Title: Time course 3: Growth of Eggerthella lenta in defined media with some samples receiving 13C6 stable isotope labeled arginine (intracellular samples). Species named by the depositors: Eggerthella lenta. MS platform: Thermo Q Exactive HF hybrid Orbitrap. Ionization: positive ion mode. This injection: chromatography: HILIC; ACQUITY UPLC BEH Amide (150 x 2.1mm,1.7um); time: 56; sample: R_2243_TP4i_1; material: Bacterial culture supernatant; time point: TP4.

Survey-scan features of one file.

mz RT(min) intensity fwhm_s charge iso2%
139.9957 2.09 6.4e4 24 - -
109.0225 2.09 5.4e4 12 - -
144.9919 2.09 4.4e4 4 - -
214.0587 2.10 8.9e4 18 - -
302.2693 2.11 3.2e5 4 1 -
217.0980 2.11 6.9e4 37 - -
214.0467 2.11 6.6e4 6 - -
117.9596 2.11 5.4e4 33 - -
204.1053 2.12 6.9e4 15 - -
99.0136 2.12 6.2e4 5 - -
144.9501 2.12 4.9e4 20 - -
246.2428 2.12 4.8e4 4 - -
348.3110 2.12 4.7e4 16 - -
88.0758 2.14 6.9e5 14 - -
145.0973 2.14 3.4e5 7 - -
214.0313 2.14 3.2e5 9 - -
196.1804 2.14 2.2e5 22 - -
215.1053 2.14 9.5e4 6 - -
74.0851 2.14 9.1e4 13 - -
218.1538 2.14 7.3e4 131 - -
140.9666 2.14 6.0e4 5 - -
305.2884 2.14 4.7e5 18 - -
134.0813 2.14 3.9e5 5 - -
564.3597 2.14 1.3e5 6 - -
400.3425 2.14 8.1e4 4 - -
148.0970 2.14 7.8e4 3 - -
234.1153 2.14 6.9e4 7 - -
604.3544 2.14 6.3e4 7 - -
306.9016 2.14 5.0e4 8 - -
181.1336 2.14 4.7e4 14 - -
200.0744 2.14 4.5e4 9 - -
72.9372 2.15 6.4e5 3 - -
208.1810 2.15 3.2e5 92 - -
198.1769 2.15 2.8e5 16 - -
214.0670 2.15 2.0e5 4 - -
86.0601 2.15 1.5e5 10 - -
85.0761 2.15 1.4e5 45 - -
404.8165 2.15 1.3e5 14 - -
197.1668 2.15 1.1e5 7 - -
214.1282 2.15 8.0e4 9 - -
183.0011 2.15 6.6e4 45 - -
184.1336 2.15 5.7e4 7 - -
232.1138 2.15 5.4e4 3 - -
234.0066 2.15 5.1e4 3 - -
196.1497 2.15 4.3e4 6 - -
223.1443 2.15 4.3e4 6 - -
177.9802 2.15 4.1e4 6 - -
214.1470 2.16 3.3e5 20 - -
274.2743 2.16 3.2e5 6 1 -
113.0710 2.16 1.5e5 8 - -
106.0864 2.16 1.4e5 6 - -
435.8200 2.16 7.1e4 31 - -
97.9652 2.16 5.5e4 10 - -
145.1054 2.16 5.0e4 5 - -
99.9481 2.16 4.6e4 13 - -
105.0700 2.16 4.3e4 13 - -
314.0146 2.16 4.2e4 3 - -
214.1122 2.17 2.6e5 10 - -
198.1959 2.17 8.0e4 19 - -
394.3528 2.17 4.3e4 23 - -
214.1507 2.18 2.1e5 7 - -
196.1592 2.18 2.1e5 79 - -
74.0602 2.18 1.3e5 14 - -
182.9416 2.18 5.8e4 5 - -
241.2282 2.18 5.1e4 13 - -
99.0999 2.18 4.6e4 7 - -
304.9020 2.18 4.2e4 4 - -
608.3856 2.19 6.6e4 6 - -
218.1216 2.19 5.8e4 7 - -
434.8217 2.19 4.4e4 31 - -
210.1850 2.19 4.1e4 16 - -
100.9321 2.20 2.8e5 71 - -
144.9880 2.20 1.0e5 31 - -
99.9693 2.20 8.1e4 8 - -
219.0482 2.20 5.4e4 12 - -
119.0715 2.20 4.7e4 25 - -
313.1436 2.20 4.4e4 27 - -
227.2196 2.20 4.3e4 4 - -
139.9925 2.20 4.2e4 14 - -
392.7927 2.21 1.2e5 32 - -
197.1682 2.21 1.0e5 37 - -
180.1499 2.21 9.5e4 46 - -
331.9163 2.21 8.8e4 8 - -
200.2372 2.21 6.9e4 6 - -
152.1072 2.21 6.9e4 7 - -
89.0791 2.21 4.5e4 43 - -
214.1191 2.22 9.9e4 9 - -
74.1084 2.22 9.0e4 7 - -
141.9292 2.22 5.6e4 4 - -
648.3801 2.22 5.2e4 4 - -
153.1024 2.22 5.1e4 28 - -
258.2795 2.22 4.7e4 3 - -
124.0758 2.23 1.2e5 8 - -
99.0138 2.23 7.9e4 11 - -
198.1599 2.23 5.2e4 17 - -
214.1226 2.24 7.1e4 5 - -
316.3213 2.24 4.9e5 6 1 -
144.9759 2.27 9.3e4 11 - -
407.8237 2.27 6.1e4 29 - -
196.1614 2.28 2.3e5 16 - -
96.9610 2.28 1.5e5 25 - -
182.9764 2.29 2.0e5 42 - -
359.8189 2.29 1.6e5 31 - -
139.9987 2.29 1.2e5 3 - -
170.0965 2.29 1.0e5 98 - -
110.0965 2.29 7.3e4 11 - -
90.5071 2.29 5.6e4 4 - -
208.1699 2.29 5.4e4 36 - -
223.0544 2.29 4.9e4 13 - -
151.1232 2.29 4.1e4 7 - -
144.9889 2.30 1.1e5 32 - -
136.0758 2.30 6.4e4 63 - -
431.8239 2.30 6.2e4 67 - -
209.9459 2.30 5.9e4 31 - -
246.2428 2.30 5.8e4 5 - -
106.0501 2.30 4.3e4 3 - -
198.1742 2.31 6.4e4 6 - -
84.0445 2.31 4.1e4 15 - -
430.3894 2.31 2.3e5 4 1 -
154.1228 2.31 6.7e4 20 - -
405.8243 2.31 6.0e4 55 - -
332.3162 2.32 7.2e5 6 1 -
102.0551 2.32 9.5e4 24 - -
213.2074 2.32 7.7e4 9 - -
330.8948 2.32 5.3e4 5 - -
196.1524 2.33 6.3e4 10 - -
313.3215 2.34 3.0e5 3 - -
353.9110 2.34 2.8e5 5 - -
183.1497 2.34 1.9e5 102 - -
299.3061 2.34 1.9e5 14 - -
312.8844 2.34 1.7e5 5 - -
196.2060 2.34 1.0e5 7 - -
113.0347 2.34 9.0e4 5 - -
180.1383 2.34 6.0e4 7 - -
121.0875 2.34 4.9e4 41 - -
214.0567 2.36 9.4e4 5 - -
144.9755 2.36 8.3e4 13 - -
99.0137 2.36 6.0e4 2 - -
181.1700 2.36 5.1e4 52 - -
72.0713 2.36 4.9e4 5 - -
458.8146 2.36 4.3e4 3 - -
198.1769 2.37 2.7e5 16 - -
214.1306 2.37 7.2e4 10 - -
87.0041 2.37 5.5e4 8 - -
159.0267 2.37 5.2e4 17 - -
176.1438 2.37 4.4e4 10 - -
438.3793 2.37 4.1e4 13 - -
303.9048 2.37 9.3e4 20 - -
140.9667 2.37 6.2e4 7 - -
146.0966 2.37 4.3e4 9 - -
198.1281 2.38 5.2e4 4 - -
190.0897 2.39 8.7e4 28 - -
214.0637 2.40 1.1e5 22 - -
183.9845 2.41 1.2e5 4 - -
144.9771 2.41 7.7e4 4 - -
377.2335 2.41 6.4e4 5 - -
155.1545 2.42 2.0e5 6 - -
214.0672 2.44 2.2e5 8 - -
214.1260 2.44 6.1e4 4 - -
182.1177 2.44 5.0e4 13 - -
218.0911 2.44 4.7e4 12 - -
270.3162 2.45 1.6e5 4 - -
343.2121 2.45 4.3e4 19 - -
379.2489 2.46 1.4e5 5 - -
214.1189 2.46 1.3e5 10 - -
108.5176 2.46 6.6e4 44 - -
204.1052 2.46 6.6e4 18 - -
212.1649 2.46 4.6e4 15 - -
153.1388 2.46 4.6e4 10 - -
159.1494 2.46 4.2e4 15 - -
272.2950 2.47 7.3e5 5 1 -
215.1052 2.47 1.0e5 5 - -
198.1960 2.47 8.6e4 9 - -
248.8628 2.47 4.9e4 9 - -
184.2062 2.48 1.6e5 6 - -
99.9691 2.48 7.4e4 2 - -
99.0136 2.48 6.9e4 7 - -
105.0699 2.48 5.2e4 5 - -
177.9800 2.48 5.0e4 29 - -
136.1123 2.48 5.0e4 4 - -
117.1104 2.48 4.6e4 6 - -
285.2903 2.49 2.9e5 5 1 -
316.3212 2.50 3.4e5 4 1 -
399.2469 2.50 6.3e4 10 - -
170.1289 2.50 6.3e4 46 - -
74.1086 2.50 6.0e4 5 - -
140.9668 2.51 7.2e4 15 - -
244.8670 2.51 7.2e4 35 - -
198.1599 2.51 5.3e4 7 - -
286.2742 2.51 4.6e4 16 - -
214.0330 2.52 3.2e5 14 - -
271.2746 2.52 2.9e5 9 1 -
316.2120 2.52 2.1e5 9 1 -
196.1200 2.52 8.0e4 22 - -
141.9282 2.52 7.6e4 17 - -
141.9691 2.52 6.9e4 13 - -
182.9401 2.52 6.6e4 28 - -
298.0971 2.53 1.1e5 6 - -
302.2692 2.53 9.9e4 13 - -
144.9755 2.53 9.2e4 24 - -
152.1071 2.53 7.8e4 15 - -
214.1295 2.53 6.1e4 7 - -
449.8145 2.53 5.2e4 33 - -
117.9596 2.53 5.1e4 47 - -
233.1220 2.54 5.5e4 26 - -
214.1452 2.55 2.7e5 4 - -
246.2428 2.55 9.2e4 10 - -
357.3476 2.55 5.6e4 4 - -
114.9352 2.55 4.7e4 7 - -
214.0705 2.55 3.2e5 9 - -
214.0296 2.55 2.5e5 2 - -
130.0864 2.55 1.8e5 20 - -
196.1835 2.55 8.5e4 16 - -
196.1528 2.55 7.7e4 7 - -
228.2683 2.55 7.4e4 8 - -
182.9690 2.55 6.4e4 11 - -
242.2845 2.55 6.3e4 4 - -
77.9988 2.55 5.0e4 17 - -
181.1335 2.55 4.7e4 18 - -
130.0501 2.55 4.5e4 7 - -
214.0569 2.56 7.7e4 8 - -
214.0502 2.56 7.0e4 12 - -
99.9691 2.56 5.5e4 5 - -
221.9938 2.56 4.3e4 12 - -
139.9988 2.57 1.1e5 58 - -
164.0742 2.57 1.0e5 4 - -
401.2621 2.57 9.5e4 6 - -
366.7981 2.57 5.4e4 26 - -
404.8164 2.57 4.2e4 12 - -
198.1768 2.59 2.8e5 2 - -
196.1614 2.59 2.1e5 9 - -
144.9770 2.59 7.0e4 7 - -
302.2886 2.59 7.0e4 16 - -
99.0138 2.59 6.8e4 6 - -
181.0150 2.59 4.8e4 11 - -
343.0225 2.59 4.2e4 4 - -
385.3794 2.60 1.5e5 4 - -
214.0603 2.60 9.2e4 17 - -
273.2982 2.60 9.1e4 4 - -
214.1326 2.60 6.0e4 9 - -
464.7233 2.60 6.0e4 4 - -
432.8226 2.60 4.6e4 6 - -
126.0915 2.60 1.6e5 12 - -
214.9724 2.60 1.3e5 7 - -
182.1540 2.60 1.2e5 7 - -
212.1186 2.61 5.9e4 3 - -
183.9852 2.62 1.7e5 17 - -
421.2600 2.62 6.6e4 9 - -
301.2852 2.63 3.7e5 18 - -
214.0672 2.63 2.0e5 12 - -
198.1281 2.63 7.3e4 3 - -
99.0137 2.63 6.9e4 6 - -
167.1182 2.63 6.3e4 16 - -
228.0083 2.63 5.3e4 13 - -
348.3111 2.64 6.6e4 6 - -
300.2021 2.67 4.3e4 5 - -
214.1157 2.68 1.4e5 6 - -
198.1955 2.68 7.6e4 4 - -
247.1080 2.68 4.4e4 4 - -
213.9750 2.68 4.2e4 5 - -
61.0399 2.69 5.9e5 9 - -
214.1471 2.69 3.0e5 32 - -
197.1682 2.69 8.7e4 8 - -
196.1506 2.69 6.0e4 5 - -
162.1278 2.69 4.6e4 5 - -
400.8222 2.69 4.6e4 41 - -
146.9874 2.69 4.1e4 13 - -
160.9646 2.70 2.6e5 6 - -
201.9915 2.70 2.5e5 6 - -
196.1801 2.70 2.2e5 33 - -
96.9610 2.70 1.2e5 7 - -
438.8348 2.70 1.1e5 6 - -
214.1223 2.70 8.1e4 4 - -
214.1272 2.70 7.4e4 4 - -
183.0306 2.70 6.1e4 41 - -
327.3372 2.70 5.6e4 6 - -
223.0543 2.70 5.6e4 49 - -
156.1021 2.70 5.4e4 10 - -
416.3373 2.70 5.0e4 5 - -
146.0966 2.70 4.5e4 8 - -
154.9671 2.70 4.3e4 12 - -
440.8353 2.70 4.3e4 3 - -
75.0999 2.70 7.5e5 2 - -
196.1557 2.70 1.1e5 20 - -
155.1180 2.70 1.0e5 56 - -
112.1122 2.70 8.7e4 6 - -
132.1384 2.70 6.3e4 6 - -
333.9311 2.70 5.8e4 5 - -
99.9481 2.70 5.2e4 35 - -
218.0911 2.70 4.7e4 7 - -
106.0500 2.70 4.1e4 26 - -
214.1090 2.71 3.2e5 16 - -
200.2372 2.71 2.0e5 7 - -
215.1049 2.71 9.6e4 5 - -
74.1081 2.71 7.5e4 22 - -
99.9692 2.71 5.7e4 6 - -
335.9312 2.71 5.1e4 3 - -
438.3792 2.71 4.3e4 10 - -
149.0922 2.71 4.1e4 5 - -
292.9046 2.72 5.8e4 5 - -
144.9626 2.72 4.7e4 28 - -
313.1435 2.72 4.3e4 18 - -
73.0762 2.73 3.7e5 65 - -
357.3478 2.73 2.9e5 4 1 -
182.1905 2.73 2.6e5 8 1 -
214.0706 2.73 2.3e5 4 - -
110.5218 2.73 6.7e4 6 - -
423.2753 2.73 6.1e4 8 - -
233.1220 2.73 6.1e4 50 - -
318.2642 2.73 5.5e4 12 - -
231.1029 2.73 4.9e4 5 - -
395.4000 2.73 4.6e4 5 - -
168.9197 2.73 4.6e4 11 - -
109.0225 2.73 4.2e4 4 - -
371.3635 2.74 1.5e5 6 - -
214.0557 2.74 1.1e5 4 - -
99.0137 2.74 8.6e4 5 - -
141.9269 2.74 7.6e4 28 - -
196.1178 2.74 6.8e4 9 - -
306.9020 2.74 5.6e4 45 - -
244.1910 2.74 5.3e4 8 - -
171.1128 2.74 4.7e4 12 - -
215.0354 2.74 4.5e4 8 - -
214.2049 2.74 4.3e4 9 - -
272.1857 2.77 6.1e4 9 - -
140.9667 2.77 5.9e4 12 - -
209.9459 2.77 5.7e4 57 - -
99.9691 2.77 5.1e4 3 - -
119.9753 2.77 4.1e4 4 - -
214.0304 2.77 3.1e5 9 - -
213.2078 2.77 1.1e5 12 - -
174.1491 2.77 6.3e4 7 - -
214.1221 2.77 5.9e4 5 - -
90.5071 2.77 4.8e4 4 - -
141.9695 2.79 6.7e4 14 - -
190.1230 2.79 5.8e4 10 - -
214.0343 2.80 2.7e5 13 - -
182.9398 2.80 6.5e4 48 - -
258.8862 2.80 4.8e4 5 - -
131.0857 2.80 4.7e4 4 - -
196.1198 2.81 7.3e4 11 - -
214.1155 2.82 1.1e5 6 - -
214.0605 2.82 7.2e4 7 - -
256.3004 2.82 4.9e4 21 - -
146.1177 2.83 2.0e5 5 - -
196.1795 2.83 1.8e5 22 - -
277.8603 2.83 6.4e4 37 - -
156.1021 2.83 6.2e4 16 - -
165.1138 2.83 5.2e4 14 - -
200.0744 2.83 4.5e4 34 - -
230.2476 2.85 7.6e4 15 - -
214.1122 2.86 1.9e5 13 - -
214.0704 2.87 2.8e5 7 - -
215.1050 2.87 1.0e5 5 - -
217.0980 2.87 6.6e4 32 - -
99.0137 2.87 6.3e4 9 - -
244.8669 2.87 5.6e4 32 - -
145.1701 2.87 4.6e4 9 - -
182.9772 2.89 1.9e5 33 - -
198.1769 2.90 2.9e5 23 - -
196.1613 2.90 2.5e5 18 - -
214.1261 2.90 9.6e4 6 - -
182.9729 2.90 8.0e4 34 - -
231.1029 2.90 4.9e4 3 - -
72.9372 2.91 6.3e5 25 - -
103.0867 2.91 1.7e5 93 - -
136.1122 2.91 1.0e5 7 - -
198.1958 2.91 8.9e4 23 - -
201.9762 2.91 4.9e4 20 - -
137.1075 2.91 4.9e4 61 - -
133.9270 2.91 4.8e4 12 - -
214.2027 2.91 4.8e4 6 - -
434.8217 2.91 4.5e4 19 - -
213.9742 2.91 4.1e4 17 - -
215.0352 2.91 4.1e4 9 - -
119.9753 2.91 4.1e4 7 - -
214.0671 2.92 1.7e5 3 - -
218.2120 2.92 1.5e5 12 - -
96.9611 2.92 1.3e5 66 - -
246.2427 2.92 8.7e4 7 - -
180.1383 2.92 6.9e4 6 - -
159.0267 2.92 6.1e4 73 - -
183.0018 2.92 5.7e4 5 - -
99.9692 2.92 5.3e4 8 - -
214.1223 2.93 7.1e4 5 - -
198.1738 2.93 5.0e4 11 - -
214.0554 2.93 7.6e4 16 - -
144.9755 2.94 7.8e4 6 - -
214.0437 2.94 4.4e4 4 - -
84.0445 2.94 4.3e4 28 - -
357.8239 2.94 4.3e4 6 - -
74.1086 2.95 7.0e4 2 - -
77.9988 2.95 4.4e4 14 - -
182.9694 2.97 6.1e4 15 - -
210.1486 2.97 4.3e4 5 - -
215.1051 2.98 8.5e4 5 - -
464.7231 2.98 5.5e4 27 - -
182.9757 3.00 2.0e5 43 - -
228.2322 3.00 5.1e4 77 - -
336.3113 3.00 4.3e4 10 - -
